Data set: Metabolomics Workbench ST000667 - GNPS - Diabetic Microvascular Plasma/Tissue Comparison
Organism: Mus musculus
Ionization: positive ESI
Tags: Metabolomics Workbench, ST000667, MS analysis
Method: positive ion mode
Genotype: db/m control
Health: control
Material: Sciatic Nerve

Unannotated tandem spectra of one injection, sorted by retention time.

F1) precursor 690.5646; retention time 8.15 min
strong (>30%): 690.570 673.561
medium (5-30%): 673.535 655.554 599.494 585.480 575.514 575.488 571.464 433.093 432.093 421.343 407.314 405.296 393.298 391.264 389.297 388.290 342.306 341.299
weak (<5%): 673.597 571.492 519.430 431.095 419.312 419.304 408.321 395.301 339.279 314.241 296.248 261.216 184.069 175.142 135.118 119.092

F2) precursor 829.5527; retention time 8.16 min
strong (>30%): 812.693 667.635 650.639 649.627
medium (5-30%): 811.676 666.632 648.624 632.629 631.620 184.072
weak (<5%): 794.668

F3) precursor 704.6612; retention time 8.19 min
strong (>30%): 704.662
medium (5-30%): 628.617 184.075 59.063
weak (<5%): 644.435 589.547 563.522 339.292 185.080 60.066

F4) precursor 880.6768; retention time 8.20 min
strong (>30%): 880.669
medium (5-30%): 844.679 184.073
weak (<5%): 872.709 872.685 871.696 870.686 866.646 822.680 718.670 591.505 580.432

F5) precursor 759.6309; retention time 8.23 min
strong (>30%): 618.584 421.324 420.321 340.292 339.287
medium (5-30%): 741.598 617.584 396.354 395.350 393.296 392.291 370.336 369.333 368.321 367.319 336.332
weak (<5%): 463.299 462.292 335.328 322.346

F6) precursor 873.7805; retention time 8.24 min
strong (>30%): 815.695 184.073
medium (5-30%): 856.710 838.700 688.626 186.078 185.076

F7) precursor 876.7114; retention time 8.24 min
strong (>30%): 818.658 691.646
medium (5-30%): 690.637 689.636 504.340 184.073
weak (<5%): 577.506

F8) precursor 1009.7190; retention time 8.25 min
strong (>30%): 815.693
medium (5-30%): 1009.718 184.073

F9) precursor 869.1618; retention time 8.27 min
strong (>30%): 869.171 866.652 845.680 844.676 809.589 685.599 184.074
medium (5-30%): 867.643 865.860 845.727 844.631 833.592 808.595 807.606 684.593 683.580 663.619 662.619 661.617 508.375 504.338 146.981
weak (<5%): 865.928 850.708

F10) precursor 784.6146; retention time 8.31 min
strong (>30%): 784.615 395.350
medium (5-30%): 643.594 393.335 390.274
weak (<5%): 766.657 518.355 392.292

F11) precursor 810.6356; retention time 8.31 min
strong (>30%): 648.622 630.615 264.268
medium (5-30%): 792.670 669.614 632.630 618.616 421.365 419.351 252.268
weak (<5%): 384.383

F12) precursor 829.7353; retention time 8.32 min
strong (>30%): 811.681 649.629 631.618
medium (5-30%): 688.627 648.625 630.613 619.618 265.272 264.268
weak (<5%): 633.633

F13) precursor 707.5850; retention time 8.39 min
strong (>30%): 707.586
medium (5-30%): 690.568 690.506 602.515 409.316 59.063
weak (<5%): 602.496 601.511 574.482 411.328 410.329 409.330 408.318 407.308 406.321 308.292 254.243

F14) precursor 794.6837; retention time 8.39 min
strong (>30%): 794.680
medium (5-30%): 632.630 614.620 264.268
weak (<5%): 792.130 616.633 602.621 368.387 282.277 252.268

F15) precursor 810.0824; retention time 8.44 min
strong (>30%): 792.671 774.662 661.607 548.471 547.464 520.439 519.443
medium (5-30%): 578.513 576.507 574.504 574.474 550.482 537.456 536.431 522.459 521.452 494.440 494.431 264.236
weak (<5%): 576.483 573.472 518.422 510.423 313.281 265.263 264.271

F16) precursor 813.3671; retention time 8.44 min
strong (>30%): 794.683 632.632 264.268
medium (5-30%): 795.686 650.639 633.637 614.621
weak (<5%): 282.279

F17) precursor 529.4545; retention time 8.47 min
strong (>30%): 259.169 221.111 203.105 165.055 147.044
medium (5-30%): 473.409 259.190 203.131 203.095

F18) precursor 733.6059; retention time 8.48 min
strong (>30%): 733.605
medium (5-30%): 716.515 339.284 280.263 59.062
weak (<5%): 716.592 716.579 716.554 660.499 600.489 436.342 341.289 337.271 308.299 185.076 184.072

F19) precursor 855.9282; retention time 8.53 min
strong (>30%): 838.713 820.698 714.642 658.647 184.073
medium (5-30%): 837.697 820.641 713.647 712.626 694.664 676.665 675.639 657.619 640.644 640.627 592.498 588.436 566.492 565.476 564.473 563.462 550.494 549.477 504.343 492.366 262.253 185.075
weak (<5%): 796.640 589.436 582.477 290.283

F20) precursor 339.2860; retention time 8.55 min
strong (>30%): 256.961 158.996 98.976 95.086 69.074
medium (5-30%): 237.025 219.018 177.051 159.028 149.130 114.962 107.084 97.103 67.053 57.074

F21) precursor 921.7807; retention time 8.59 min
strong (>30%): 685.535
medium (5-30%): 886.721 886.700 861.604 861.557 859.684 859.649 836.717 836.690 738.643 603.438 578.518 576.500 575.506 259.069 184.072 59.063
weak (<5%): 904.747 891.662 862.631 861.518 736.615 727.512 630.511 622.464

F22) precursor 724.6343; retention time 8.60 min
strong (>30%): 59.063
medium (5-30%): 722.333 707.490 604.533 466.412 397.262 60.067
weak (<5%): 576.505 407.318

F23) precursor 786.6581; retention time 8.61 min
strong (>30%): 645.614 395.351 392.291
medium (5-30%): 518.360 397.364
weak (<5%): 307.298

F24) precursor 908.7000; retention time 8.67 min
strong (>30%): 908.705
medium (5-30%): 898.724 894.697 873.713 184.074
weak (<5%): 905.823 900.745 898.767 896.711 896.686 895.718 895.686 894.660 891.752 891.704 872.748 872.694 835.610 744.621 712.609 619.507 617.490 616.492 597.492 593.501 591.493 590.487 589.470 577.509 576.500 575.498 573.500 573.477 547.466 337.265

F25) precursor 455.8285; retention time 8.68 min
strong (>30%): 455.833 321.210
medium (5-30%): 407.328 407.313 339.220 321.232
weak (<5%): 199.129

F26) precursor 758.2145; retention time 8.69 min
strong (>30%): 758.223
medium (5-30%): 503.098 341.016 281.054
weak (<5%): 429.091 359.038 355.069 225.044 221.086 207.030 184.076

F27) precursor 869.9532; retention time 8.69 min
strong (>30%): 810.608 184.073
medium (5-30%): 866.671 865.697 852.692 851.720 847.695 846.711 846.674 843.730 810.640 728.655 686.612

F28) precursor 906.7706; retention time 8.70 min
strong (>30%): 906.768 871.732 615.494 575.500
medium (5-30%): 889.775 889.742 872.714 853.724 765.659 633.505 617.512 607.483 601.517 591.495 589.483 279.229
weak (<5%): 889.691 853.755 848.712 848.685 635.523 609.510 353.270 337.281

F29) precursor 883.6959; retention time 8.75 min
strong (>30%): 872.707
medium (5-30%): 883.696 835.614 711.623 184.073

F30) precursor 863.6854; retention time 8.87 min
strong (>30%): 828.709 574.488 573.485 548.473
medium (5-30%): 846.724 810.693 576.502 547.470 546.462
weak (<5%): 600.506

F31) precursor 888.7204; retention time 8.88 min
strong (>30%): 888.727
medium (5-30%): 853.721 573.485 184.074
weak (<5%): 871.727 830.662 689.641 617.506 601.517 599.500 591.491 589.480 575.498 574.487 571.472 186.078 185.076

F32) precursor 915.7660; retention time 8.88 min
strong (>30%): 915.759 880.739
medium (5-30%): 898.748 857.708 618.515 617.507 600.505 599.503 337.273
weak (<5%): 898.797 338.274

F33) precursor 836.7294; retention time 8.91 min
strong (>30%): 836.726 801.692 547.470
medium (5-30%): 819.702 575.500 573.483 565.476 549.485 545.454 521.450 519.438

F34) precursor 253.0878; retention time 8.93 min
strong (>30%): 195.037 116.969 59.064
medium (5-30%): 253.091 134.981

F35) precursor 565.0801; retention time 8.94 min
strong (>30%): 371.053
medium (5-30%): 565.075 329.008 195.037
weak (<5%): 353.043 116.968

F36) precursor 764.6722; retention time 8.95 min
strong (>30%): 764.670
medium (5-30%): 747.566 649.528 549.487 339.289 311.311 310.310 100.113
weak (<5%): 762.248 729.654 704.506 623.503 579.503 578.532 83.089 74.098 74.062 59.065 55.056

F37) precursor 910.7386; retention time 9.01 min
strong (>30%): 910.731
medium (5-30%): 893.716 875.712 615.494 613.480 599.500 597.485 575.501
weak (<5%): 892.706 851.631 822.624 639.491 619.522 617.513 611.465 601.517 591.496 589.479 579.523 573.486 563.465 549.487 277.215

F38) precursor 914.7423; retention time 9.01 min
strong (>30%): 879.740 599.501
medium (5-30%): 897.748 617.510 601.517 597.485

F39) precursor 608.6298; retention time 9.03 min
strong (>30%): 608.629 590.624 268.299
medium (5-30%): 340.355 286.308
weak (<5%): 591.599 573.492 240.267

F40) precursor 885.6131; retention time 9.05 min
strong (>30%): 885.616 868.706 195.035
medium (5-30%): 867.708 850.698 614.485 613.477 612.465 611.465 600.505 599.502 588.470 587.467 586.441 576.504 574.488 573.488 116.968
weak (<5%): 602.520 590.489 570.458 569.460 277.214
